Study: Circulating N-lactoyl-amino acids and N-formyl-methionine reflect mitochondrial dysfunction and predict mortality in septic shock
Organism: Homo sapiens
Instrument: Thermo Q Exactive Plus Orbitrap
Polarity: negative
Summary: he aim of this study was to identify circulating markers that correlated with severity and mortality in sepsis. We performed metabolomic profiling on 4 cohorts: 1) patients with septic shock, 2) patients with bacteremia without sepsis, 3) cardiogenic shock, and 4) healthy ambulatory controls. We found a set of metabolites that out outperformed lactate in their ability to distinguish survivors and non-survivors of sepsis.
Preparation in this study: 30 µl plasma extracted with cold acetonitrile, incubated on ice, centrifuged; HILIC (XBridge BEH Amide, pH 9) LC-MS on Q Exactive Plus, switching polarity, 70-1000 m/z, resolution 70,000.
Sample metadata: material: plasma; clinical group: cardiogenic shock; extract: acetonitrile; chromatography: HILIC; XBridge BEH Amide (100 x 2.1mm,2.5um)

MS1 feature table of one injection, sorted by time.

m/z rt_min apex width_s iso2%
468.171 4.78 5.0e5 7 -
365.071 4.78 3.2e5 7 -
111.031 4.78 2.8e5 8 -
112.015 4.78 2.5e5 8 -
122.000 4.78 2.3e5 8 -
163.040 4.78 2.3e5 7 -
140.023 4.78 1.7e5 8 -
403.027 4.78 1.6e5 8 -
319.143 4.78 1.4e5 6 -
673.193 4.78 1.4e5 6 -
166.003 4.78 1.2e5 8 -
322.065 4.78 1.1e5 7 -
466.206 4.78 1.0e5 5 -
119.050 4.78 9.9e4 7 -
208.062 4.78 8.8e4 7 -
464.240 4.78 8.7e4 5 -
220.887 4.78 8.4e4 41 -
92.026 4.78 8.3e4 41 -
356.099 4.78 4.7e4 5 -
361.008 4.78 4.3e4 6 -
281.958 4.78 4.2e4 6 -
324.073 4.78 4.1e4 11 -
299.968 4.78 4.0e4 13 -
343.995 4.78 3.6e4 11 -
123.902 4.78 3.3e4 6 -
213.096 4.78 2.8e4 5 -
360.130 4.80 7.0e5 6 -
262.070 4.80 6.0e5 8 -
383.123 4.80 3.3e5 6 -
238.025 4.80 3.1e5 9 -
217.083 4.80 2.8e5 7 -
590.109 4.80 1.9e5 6 -
343.188 4.80 1.6e5 6 -
277.074 4.80 1.4e5 9 -
267.010 4.80 1.3e5 11 -
181.064 4.80 1.2e5 7 -
283.030 4.80 1.1e5 12 -
608.049 4.80 1.1e5 7 -
443.047 4.80 1.1e5 7 -
240.022 4.80 1.1e5 9 -
122.025 4.80 1.1e5 41 -
148.041 4.80 1.0e5 9 -
93.035 4.80 1.0e5 8 -
588.144 4.80 9.9e4 5 -
541.266 4.80 9.3e4 6 -
236.002 4.80 7.1e4 6 -
467.091 4.80 6.4e4 8 -
339.057 4.80 6.1e4 8 -
405.105 4.80 6.1e4 6 -
401.062 4.80 5.8e4 6 -
136.040 4.80 5.5e4 38 -
157.051 4.80 4.3e4 36 -
399.097 4.80 4.1e4 5 -
526.130 4.80 3.9e4 7 -
795.130 4.80 3.6e4 5 -
648.068 4.80 3.3e4 5 -
280.084 4.80 3.3e4 8 -
134.025 4.80 3.1e4 29 -
650.034 4.80 3.1e4 6 -
239.991 4.82 6.2e5 12 34
264.035 4.82 2.3e5 12 -
181.950 4.82 1.7e5 7 -
93.010 4.82 1.5e5 71 -
202.049 4.82 1.3e5 8 -
182.019 4.82 1.0e5 8 -
182.115 4.82 1.0e5 7 -
258.075 4.82 1.0e5 6 -
956.920 4.82 9.2e4 7 -
447.009 4.82 5.8e4 9 -
344.655 4.82 5.4e4 5 -
199.170 4.82 5.0e4 41 -
441.081 4.82 4.9e4 6 -
255.965 4.82 4.7e4 8 -
118.030 4.82 3.7e4 14 -
205.052 4.82 3.3e4 6 -
135.971 4.82 3.3e4 35 -
260.072 4.82 3.2e4 6 -
407.070 4.82 3.2e4 6 -
85.005 4.84 6.4e5 33 -
531.109 4.84 2.6e5 6 -
339.092 4.84 1.3e5 9 -
150.056 4.84 1.2e5 14 -
171.066 4.84 1.1e5 7 -
514.137 4.84 9.5e4 6 -
278.981 4.84 8.0e4 14 -
220.971 4.84 7.9e4 12 -
182.111 4.84 7.7e4 9 -
145.014 4.84 7.5e4 13 -
426.973 4.84 7.5e4 6 -
112.937 4.84 6.9e4 8 -
344.073 4.84 6.2e4 11 -
165.023 4.84 5.0e4 5 -
297.949 4.84 5.0e4 11 -
84.029 4.84 4.8e4 29 -
320.028 4.84 4.6e4 8 -
152.035 4.84 3.7e4 11 -
191.108 4.84 3.6e4 32 -
157.037 4.84 3.4e4 13 -
195.051 4.84 3.3e4 6 -
121.030 4.86 4.6e5 46 -
134.028 4.86 2.7e5 7 -
84.951 4.86 2.7e5 18 -
296.135 4.86 2.7e5 6 -
348.070 4.86 1.5e5 5 -
221.951 4.86 1.2e5 7 -
534.050 4.86 1.2e5 4 -
200.969 4.86 1.1e5 7 -
384.047 4.86 1.1e5 5 -
136.007 4.86 8.8e4 6 -
197.082 4.86 8.4e4 7 -
132.900 4.86 7.6e4 14 -
215.022 4.86 6.7e4 5 -
80.965 4.86 6.6e4 7 -
154.948 4.86 5.7e4 13 -
214.049 4.86 4.2e4 6 -
373.044 4.86 3.5e4 13 -
141.092 4.86 2.6e4 11 -
108.020 4.86 2.6e4 30 -
198.075 4.88 5.5e5 7 -
329.029 4.88 5.4e5 7 -
136.892 4.88 4.0e5 15 -
192.030 4.88 2.7e5 10 -
266.067 4.88 2.4e5 6 -
144.067 4.88 2.3e5 7 -
74.025 4.88 2.2e5 8 -
227.961 4.88 2.1e5 6 -
255.088 4.88 1.7e5 8 -
451.103 4.88 1.7e5 6 -
473.085 4.88 1.6e5 5 -
194.906 4.88 1.1e5 14 -
194.026 4.88 1.0e5 10 -
307.047 4.88 1.0e5 6 -
156.064 4.88 8.8e4 11 -
333.057 4.88 8.6e4 7 -
327.063 4.88 8.1e4 6 -
386.988 4.88 7.4e4 6 -
138.020 4.88 5.3e4 39 -
84.046 4.88 4.7e4 5 -
425.136 4.88 4.1e4 11 -
132.868 4.88 3.9e4 14 -
200.986 4.88 3.7e4 18 -
265.075 4.88 3.0e4 34 -
282.034 4.88 2.6e4 9 -
249.022 4.90 5.1e5 6 -
156.053 4.90 2.5e5 11 -
275.032 4.90 1.9e5 6 -
476.025 4.90 1.4e5 6 -
210.038 4.90 1.3e5 8 -
150.017 4.90 1.3e5 6 -
185.994 4.90 1.0e5 7 -
346.966 4.90 7.3e4 5 -
174.077 4.90 6.1e4 7 -
132.020 4.90 4.9e4 17 -
187.991 4.90 2.8e4 6 -
181.966 4.92 4.9e5 8 -
79.957 4.92 4.2e5 8 -
281.068 4.92 3.0e5 7 -
418.001 4.92 2.5e5 6 -
904.890 4.92 2.4e5 7 -
286.978 4.92 1.6e5 6 -
125.007 4.92 1.6e5 6 -
164.000 4.92 1.4e5 6 -
292.140 4.92 1.4e5 12 -
100.099 4.92 1.2e5 7 -
328.963 4.92 1.0e5 5 -
288.014 4.92 8.9e4 10 -
175.018 4.92 6.2e4 6 -
285.095 4.92 5.8e4 6 -
316.045 4.92 3.4e4 18 -
227.202 4.92 3.0e4 5 -
206.010 4.94 4.0e5 10 -
97.041 4.94 3.4e5 124 -
183.963 4.94 1.6e5 8 -
208.985 4.94 1.5e5 7 -
141.067 4.94 1.3e5 6 -
365.121 4.94 1.3e5 15 -
357.110 4.94 1.3e5 6 -
961.911 4.94 6.9e4 5 -
338.110 4.94 5.9e4 6 -
295.062 4.94 5.9e4 5 -
332.054 4.94 5.8e4 5 -
263.969 4.94 4.5e4 8 -
267.060 4.94 4.0e4 5 -
172.098 4.94 3.4e4 7 -
136.991 4.94 2.5e4 5 -
116.972 4.96 3.5e5 5 -
334.082 4.96 5.6e4 7 -
128.045 4.96 4.0e4 6 -
146.966 4.96 3.5e4 11 -
102.056 4.98 4.4e5 7 -
293.069 4.98 2.6e5 6 -
141.011 4.98 5.0e4 25 -
100.986 4.98 4.8e4 8 -
272.063 4.98 3.4e4 10 -
118.970 5.00 1.8e5 5 -
287.161 5.00 1.6e5 5 -
247.041 5.00 1.5e5 13 -
114.051 5.00 1.2e5 6 -
158.119 5.00 7.4e4 5 -
275.054 5.00 3.4e4 6 -
